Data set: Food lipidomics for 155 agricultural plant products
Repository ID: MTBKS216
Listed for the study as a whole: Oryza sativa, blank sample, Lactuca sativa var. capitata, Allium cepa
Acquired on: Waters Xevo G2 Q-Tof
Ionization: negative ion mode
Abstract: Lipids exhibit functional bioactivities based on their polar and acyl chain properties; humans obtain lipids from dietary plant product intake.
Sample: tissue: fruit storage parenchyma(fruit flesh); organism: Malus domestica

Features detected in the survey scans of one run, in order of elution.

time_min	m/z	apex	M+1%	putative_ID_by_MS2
1.29	290.997	6.0e2	-
1.29	109.038	5.3e2	-
1.30	177.909	4.8e2	-
1.32	178.844	1.6e3	-
1.35	100.933	7.2e2	-
1.36	178.842	1.5e3	-
1.36	221.900	6.8e2	-
1.36	180.839	7.9e2	-
1.37	331.947	9.2e2	-
1.38	289.022	5.2e2	-
1.38	320.715	4.9e2	-
1.39	176.844	1.3e3	-
1.41	221.901	5.9e2	-
1.42	180.842	7.1e2	-
1.43	320.721	6.5e2	-
1.47	221.901	6.9e2	-
1.48	331.943	1.0e3	-
1.49	322.712	6.2e2	-
1.51	109.041	6.1e2	-
1.53	331.950	1.0e3	-
1.54	325.183	6.5e2	-
1.55	320.716	5.3e2	-
1.55	177.914	4.9e2	-
1.57	222.907	6.1e2	-
1.58	109.045	5.2e2	-
1.60	180.839	7.8e2	-
1.67	331.947	7.6e2	-
1.68	221.903	6.7e2	-
1.70	176.844	1.1e3	-
1.70	115.005	1.3e3	-
1.70	331.952	8.9e2	-
1.72	109.040	4.8e2	-
1.73	320.714	5.3e2	-
1.73	471.345	5.1e2	-
1.78	339.200	4.9e2	-
1.79	109.039	5.3e2	-
1.81	485.282	1.0e4	31
1.81	320.720	5.6e2	-
1.87	331.950	7.6e2	-
1.88	221.905	6.8e2	-
1.91	178.843	1.7e3	-
1.94	197.811	5.7e2	-
1.99	176.845	1.0e3	-
2.00	469.338	6.4e2	-
2.02	221.904	5.0e2	-
2.03	469.332	5.5e2	-
2.04	215.939	4.8e2	-
2.04	100.935	8.9e2	-
2.06	221.904	5.2e2	-
2.08	320.719	5.0e2	-
2.10	177.915	5.2e2	-
2.12	331.949	6.9e2	-
2.15	109.043	8.6e2	-
2.17	698.391	1.4e3	-
2.17	550.351	1.2e3	40
2.17	627.364	6.7e2	41
2.19	610.373	1.3e4	30
2.19	662.339	5.7e2	38
2.23	176.844	8.2e2	-
2.23	221.906	5.9e2	-
2.23	331.951	5.9e2	-
2.24	109.041	5.7e2	-
2.30	180.842	1.1e3	-
2.31	221.905	6.8e2	-
2.36	178.843	1.7e3	-
2.37	195.814	6.4e2	-
2.38	219.847	5.1e2	-
2.39	331.948	6.6e2	-
2.42	223.900	7.4e2	-
2.44	100.934	9.8e2	-
2.45	115.004	1.2e3	-
2.46	158.976	5.8e2	-
2.48	176.844	1.2e3	-
2.53	109.041	5.2e2	-
2.53	610.370	5.6e2	-
2.55	691.435	5.4e2	-
2.56	331.948	5.4e2	-
2.59	320.713	4.9e2	-
2.61	158.980	6.9e2	-
2.63	320.719	6.0e2	-
2.65	180.841	8.2e2	-
2.68	178.842	1.6e3	-
2.68	322.714	7.7e2	-
2.68	320.714	5.2e2	-
2.70	115.004	1.1e3	-
2.71	109.040	7.0e2	-
2.72	158.973	5.5e2	-
2.73	100.936	1.0e3	-
2.74	320.718	5.4e2	-
2.75	177.908	4.8e2	-
2.78	221.899	6.0e2	-
2.79	100.932	1.2e3	-
2.79	320.713	5.4e2	-
2.81	115.004	1.1e3	-
2.83	324.719	6.1e2	-
2.83	158.975	7.6e2	-
2.84	100.935	1.0e3	-
2.84	322.714	5.7e2	-
2.91	255.229	5.3e2	-
2.92	200.856	4.7e2	-
2.94	587.414	2.3e3	41
2.95	320.713	6.7e2	-
2.95	588.411	1.2e3	-
2.96	178.839	1.2e3	-
2.99	322.717	5.1e2	-
3.01	109.040	5.4e2	-
3.01	180.840	6.0e2	-
3.05	109.039	4.9e2	-
3.08	180.838	9.6e2	-
3.14	178.841	1.8e3	-
3.17	619.423	3.1e3	37
3.17	609.394	5.7e2	-
3.17	180.841	1.0e3	-
3.19	620.424	1.2e3	-
3.19	180.837	6.8e2	-
3.22	176.843	1.2e3	-
3.26	109.040	6.7e2	-
3.26	607.425	1.5e3	33
3.27	322.715	5.1e2	-
3.27	180.840	6.8e2	-
3.31	158.978	5.7e2	-
3.33	158.974	1.1e3	15
3.35	115.002	9.9e2	-
3.35	283.264	7.4e2	-
3.36	695.457	5.0e2	-
3.37	176.842	6.4e2	-
3.39	611.409	6.2e3	38
3.40	621.439	3.2e4	44
3.40	638.429	8.2e2	35
3.40	855.504	8.2e2	32
3.41	635.458	8.8e2	-
3.46	691.443	5.4e2	-
3.48	738.508	1.6e3	-
3.50	739.522	7.2e2	-
3.51	1033.545	6.2e2	-
3.51	1069.602	8.3e2	-
3.51	1095.565	8.2e2	88
3.52	981.581	8.8e3	59
3.52	998.578	2.2e3	39
3.52	815.506	1.6e3	55
3.52	971.554	1.4e3	69
3.52	972.551	6.2e2	-
3.53	935.578	1.1e3	77
3.53	180.840	8.0e2	-
3.55	831.504	9.1e3	42	PI 34:3, C43H77O13P [M-H]-
3.56	841.516	8.6e2	34
3.58	176.843	9.7e2	-
3.58	857.522	2.8e3	45
3.60	178.842	1.7e3	-
3.63	734.477	5.2e2	-
3.64	743.490	2.1e3	52
3.64	669.459	5.6e2	-
3.64	320.721	4.9e2	-
3.66	776.553	1.2e3	57
3.66	793.542	1.0e3	-
3.66	109.040	6.4e2	-
3.66	101.931	5.4e2	-
3.67	766.525	7.2e2	-
3.67	100.933	1.5e3	-
3.67	730.549	1.0e3	59
3.67	890.535	7.6e2	-
3.68	817.520	3.1e3	43
3.68	144.880	5.9e2	-
3.69	180.838	6.0e2	-
3.71	931.489	1.7e3	-
3.72	833.520	4.1e4	49	PI 34:2, C43H79O13P [M-H]-
3.72	933.444	2.0e3	42
3.73	983.597	1.1e3	74
3.73	901.507	6.5e2	44
3.74	932.494	1.2e3	-
3.76	810.501	1.5e3	45
3.76	1547.054	1.5e3	-
3.76	859.531	7.9e2	-
3.78	758.543	2.3e4	39	C41H76NO11-
3.78	712.538	1.3e4	45	C40H75NO9 [M-H]-
3.78	819.528	9.5e3	57
3.78	775.534	7.2e3	46
3.78	748.516	5.8e3	54
3.78	872.522	4.3e3	53
3.78	846.559	2.4e3	47
3.78	836.518	1.5e3	-
3.78	797.565	1.3e3	-
3.78	1462.056	7.1e2	-
3.83	745.503	7.2e3	-	PG 34:2, C40H75O10P [M-H]-
3.83	736.493	4.3e3	58
3.83	824.545	4.0e3	42
3.83	765.514	2.0e3	-
3.83	115.002	1.2e3	-
3.83	845.416	5.3e2	-
3.84	747.504	7.5e2	-
3.86	826.545	1.0e3	-
3.86	913.577	8.6e2	-
3.86	669.451	5.9e2	-
3.86	949.552	1.0e3	-
3.86	686.473	7.3e2	-
3.86	959.595	3.5e3	68
3.86	847.538	1.8e3	-
3.86	949.563	6.1e2	83
3.87	791.530	5.9e2	-
3.87	976.587	7.0e2	80
3.87	709.483	6.0e2	-
3.88	180.842	7.7e2	-
3.88	856.530	4.8e2	85
3.89	913.584	5.8e2	-
3.89	759.543	7.8e2	-
3.90	743.545	5.9e2	-
3.90	985.612	2.7e3	-
3.91	1002.601	5.8e2	-
3.91	835.536	6.5e2	59
3.91	986.616	1.5e3	32
3.91	691.435	5.6e2	-
3.91	695.461	5.4e2	-
3.92	760.550	7.5e2	-
3.92	978.593	4.8e2	-
3.94	180.842	7.7e2	-
3.95	176.842	8.6e2	-
3.95	178.841	1.4e3	-
3.95	115.004	6.8e2	-
3.97	721.504	1.7e3	31
3.97	940.545	5.2e2	-
3.98	800.548	2.9e3	67
3.98	821.543	1.7e3	45
3.98	801.548	1.5e3	-
3.98	816.536	8.0e2	-
3.98	178.844	6.1e2	-
3.99	712.495	2.9e3	44
3.99	766.542	9.9e2	-
4.01	826.562	2.0e4	56
4.02	1520.073	1.3e3	103
4.03	738.509	3.1e4	48	PE 36:4, C41H74NO8P [M-H]-
4.03	1479.032	1.3e3	-
4.03	861.555	1.3e3	55
4.03	748.518	6.0e2	-
4.03	802.547	5.3e2	-
4.05	747.520	1.4e3	51
4.05	767.538	1.3e3	-
4.09	961.608	2.9e3	61
4.09	843.557	8.2e2	-
4.09	915.595	8.0e2	-
4.09	978.602	5.3e2	-
4.11	158.975	5.5e2	-
4.12	878.525	4.9e2	-
4.12	844.566	5.6e2	-
4.13	178.842	1.1e3	-
4.13	100.933	8.1e2	-
4.16	890.576	8.3e2	-
4.16	820.550	5.9e2	-
4.16	794.540	5.7e2	-
4.20	802.561	2.2e4	48
4.20	1472.066	1.7e3	74
4.21	714.508	3.1e4	47	PE 34:2, C39H74NO8P [M-H]-
4.21	823.558	1.3e3	48
4.21	1430.024	1.2e3	116
4.23	987.614	4.7e2	-
4.27	740.529	2.2e3	41
4.27	115.001	5.2e2	-
4.28	743.544	6.4e2	-
4.30	828.574	2.0e3	46
4.32	180.842	9.9e2	-
4.32	176.843	8.5e2	-
4.33	178.843	1.6e3	-
4.33	792.534	1.6e3	33
4.33	826.559	1.1e3	-
4.33	115.004	7.9e2	-
4.33	813.549	5.8e2	-
4.35	819.554	1.4e3	-
4.36	812.545	1.0e3	-
4.36	793.547	7.8e2	-
4.36	695.471	5.5e2	-
4.36	669.449	5.0e2	-
4.38	826.570	1.1e3	-
4.38	854.590	6.1e2	-
4.40	827.560	5.7e2	-
4.40	158.977	9.1e2	-
4.40	889.578	4.8e2	-
4.41	728.526	1.8e3	51
4.42	180.838	6.6e2	-
4.42	695.460	4.9e2	-
4.42	100.934	1.4e3	-
4.42	812.543	6.6e2	-
4.43	792.530	5.3e2	-
4.44	990.647	1.3e3	-
4.45	816.577	1.5e3	-
4.45	989.646	1.6e3	-
4.45	980.613	5.1e2	-
4.46	115.004	8.8e2	-
4.46	691.430	6.6e2	47
4.46	691.441	6.3e2	49
4.47	827.562	5.8e2	-
4.47	714.516	5.2e2	-
4.49	817.570	6.0e2	-
4.49	805.585	6.3e2	-
4.50	816.568	1.3e3	-
4.50	819.552	6.1e2	-
4.51	804.578	1.0e3	-
4.51	695.460	9.8e2	-
4.52	785.557	5.0e2	-
4.52	176.845	1.5e3	-
4.53	828.581	5.8e2	-
4.54	803.564	9.2e2	-
4.54	695.472	7.7e2	34
4.54	784.547	6.0e2	-
4.54	180.843	5.6e2	-
4.54	827.572	5.0e2	-
4.54	1260.740	5.0e2	-
4.55	815.564	2.1e3	-
4.57	814.563	4.5e3	-
4.58	1259.742	4.9e2	-
4.59	846.631	5.8e2	-
4.61	109.041	8.7e2	-
4.61	742.541	6.5e3	46
4.63	816.569	7.9e2	-
4.63	847.599	7.7e2	54
4.65	918.593	6.2e2	-
4.65	820.557	7.8e2	-
4.66	669.447	5.2e2	-
4.67	830.591	4.4e3	-
4.67	804.560	6.0e2	-
4.67	918.606	5.6e2	-
4.68	847.579	8.5e2	-
4.68	599.518	5.0e2	-
4.68	581.525	3.0e3	-
4.68	821.571	7.0e2	-
4.69	831.595	3.1e3	26
4.69	695.475	1.1e3	-
4.69	743.535	9.4e2	-
4.69	571.499	5.0e2	57
4.69	582.528	1.2e3	32
4.69	598.514	9.3e2	-
4.70	671.460	4.8e2	-
4.71	695.473	7.8e2	-
4.71	815.563	6.3e2	-
4.72	832.589	6.2e2	-
4.72	848.573	5.5e2	-
4.72	882.560	4.9e2	-
4.74	691.431	4.9e2	-
4.75	828.575	1.3e3	84
4.75	669.448	5.0e2	-
4.75	774.592	4.7e2	-
4.76	803.560	6.2e2	-
4.76	832.591	5.6e2	-
4.77	133.015	1.4e3	-
4.77	918.600	5.6e2	-
4.78	918.613	5.5e2	-
4.78	829.583	4.8e2	-
4.80	948.661	1.5e3	-
4.80	913.603	6.1e2	-
4.80	928.645	6.1e2	-
4.81	860.645	7.4e3	53	C47H90NO12-
4.81	994.490	4.9e2	76
4.82	814.639	4.6e3	50
4.82	877.635	4.5e3	57
4.82	917.614	5.0e2	-
4.83	974.619	2.4e3	63
4.83	899.662	7.6e2	-
4.84	850.615	3.1e3	63
4.84	912.608	1.5e3	-
4.84	879.641	9.0e2	-
4.84	949.663	8.4e2	-
4.84	180.839	7.5e2	-
4.85	671.464	4.7e2	-
4.86	948.645	8.6e2	-
4.87	320.712	5.5e2	-
4.87	1017.669	7.4e2	90
4.89	669.449	6.0e2	-
4.90	802.555	4.9e2	-
4.91	828.576	5.1e2	-
4.94	109.041	5.3e2	-
4.94	695.456	4.8e2	-
4.95	180.841	1.0e3	-
4.96	832.615	5.7e2	-
4.97	842.589	2.9e3	39
4.98	695.467	7.7e2	41
4.99	115.004	6.5e2	-
5.00	176.844	1.1e3	-
5.00	180.838	7.8e2	-
5.02	842.593	1.5e3	80
5.02	159.982	5.2e2	-
5.03	843.592	9.2e2	-
5.03	320.719	5.6e2	-
5.04	891.652	2.8e3	63
5.04	864.629	2.7e3	-
5.04	962.677	1.2e3	43
5.04	989.641	1.1e3	-
5.04	926.622	8.0e2	-
5.04	1006.501	6.4e2	-
5.05	867.630	7.1e2	35
5.05	828.655	2.3e3	64
5.05	988.639	1.8e3	-
5.05	864.635	3.5e3	44
5.05	178.840	1.5e3	-
5.05	962.698	7.6e2	-
5.06	874.660	5.0e3	55
5.06	771.580	1.3e3	-
5.06	830.593	6.2e2	-
5.06	695.462	5.0e2	-
5.08	770.569	2.9e3	63
5.08	158.976	1.2e3	-
5.08	109.039	7.6e2	-
5.09	772.587	5.5e2	-
